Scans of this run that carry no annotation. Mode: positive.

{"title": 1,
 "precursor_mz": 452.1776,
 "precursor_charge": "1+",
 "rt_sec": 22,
 "moz": [137.046, 166.086, 167.089, 184.097],
 "intensity": [148, 999, 44, 190]}

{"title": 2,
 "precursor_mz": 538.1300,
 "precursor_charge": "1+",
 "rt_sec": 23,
 "moz": [102.912, 137.046, 199.072, 231.043, 291.916],
 "intensity": [62, 140, 102, 999, 60]}

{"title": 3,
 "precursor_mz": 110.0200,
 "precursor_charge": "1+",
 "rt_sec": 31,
 "moz": [69.934, 70.942, 72.937, 77.999, 81.034, 87.004, 88.004, 90.947, 93.045, 96.009, 105.004],
 "intensity": [114, 22, 142, 132, 27, 999, 40, 24, 30, 25, 30]}

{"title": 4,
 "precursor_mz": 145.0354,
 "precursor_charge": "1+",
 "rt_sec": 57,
 "moz": [78.997, 84.960, 97.008, 102.970, 104.009, 118.065, 122.019, 126.955],
 "intensity": [24, 170, 69, 27, 32, 133, 999, 56]}

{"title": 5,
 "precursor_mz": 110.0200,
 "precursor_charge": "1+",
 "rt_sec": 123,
 "moz": [67.055, 69.934, 72.938, 81.070, 87.004, 88.004, 90.948, 96.010],
 "intensity": [36, 173, 67, 65, 999, 55, 42, 47]}

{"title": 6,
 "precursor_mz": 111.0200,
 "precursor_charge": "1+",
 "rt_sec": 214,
 "moz": [55.055, 55.935, 69.934, 70.065, 70.942, 70.958, 77.999, 87.004, 88.004, 88.952, 88.968, 89.002, 96.010, 97.010, 98.007, 103.103, 103.985],
 "intensity": [37, 108, 383, 32, 378, 793, 73, 335, 999, 181, 208, 121, 30, 351, 54, 23, 22]}

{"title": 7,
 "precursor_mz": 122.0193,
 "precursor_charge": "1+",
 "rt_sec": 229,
 "moz": [56.965, 60.987, 61.928, 62.930, 70.013, 71.941, 72.937, 78.997, 79.018, 80.931, 80.993, 82.025, 88.023, 91.915, 97.008, 99.003, 100.024, 118.036, 122.019],
 "intensity": [73, 21, 20, 31, 65, 18, 35, 32, 264, 80, 16, 14, 161, 19, 206, 26, 32, 15, 999]}

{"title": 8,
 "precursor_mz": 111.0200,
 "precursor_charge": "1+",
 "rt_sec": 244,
 "moz": [55.935, 69.934, 70.942, 70.958, 77.999, 87.004, 88.004, 88.952, 88.969, 89.002, 97.010, 98.007],
 "intensity": [27, 272, 197, 442, 27, 184, 999, 58, 181, 149, 418, 66]}

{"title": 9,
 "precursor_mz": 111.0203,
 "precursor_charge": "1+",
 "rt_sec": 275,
 "moz": [55.935, 69.934, 70.942, 70.958, 72.937, 77.999, 78.999, 87.004, 88.004, 88.953, 88.969, 89.002, 97.010, 98.007, 106.015],
 "intensity": [59, 201, 248, 510, 21, 72, 24, 410, 999, 55, 179, 150, 403, 65, 21]}

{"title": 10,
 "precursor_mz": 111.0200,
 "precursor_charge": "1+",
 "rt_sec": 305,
 "moz": [55.935, 69.934, 70.942, 70.958, 72.937, 77.999, 87.004, 88.004, 88.952, 88.969, 89.002, 96.009, 97.010, 98.007],
 "intensity": [51, 145, 340, 334, 38, 154, 915, 999, 107, 131, 171, 74, 390, 69]}

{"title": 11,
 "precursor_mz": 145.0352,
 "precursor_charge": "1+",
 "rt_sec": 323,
 "moz": [61.928, 62.930, 84.960, 97.008, 103.956, 104.009, 120.965, 121.966, 122.019, 122.964],
 "intensity": [28, 137, 45, 77, 80, 33, 96, 710, 999, 39]}

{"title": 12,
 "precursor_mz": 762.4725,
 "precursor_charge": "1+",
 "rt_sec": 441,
 "moz": [95.974, 118.961, 134.094, 184.074, 184.187, 304.354, 333.152, 334.160, 335.167, 403.782],
 "intensity": [54, 47, 55, 239, 50, 55, 66, 313, 999, 64]}

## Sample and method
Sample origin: Mus musculus
Instrument: Q Exactive
Preparation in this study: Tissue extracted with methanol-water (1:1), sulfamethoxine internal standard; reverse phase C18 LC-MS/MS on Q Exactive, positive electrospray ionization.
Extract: methanol-water (1:1)
Material: adrenal gland
Sex: female
Method: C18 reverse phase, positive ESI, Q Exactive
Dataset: ABX 3D Mouse Plates 17-21
Keywords: Antibiotics, mouse models
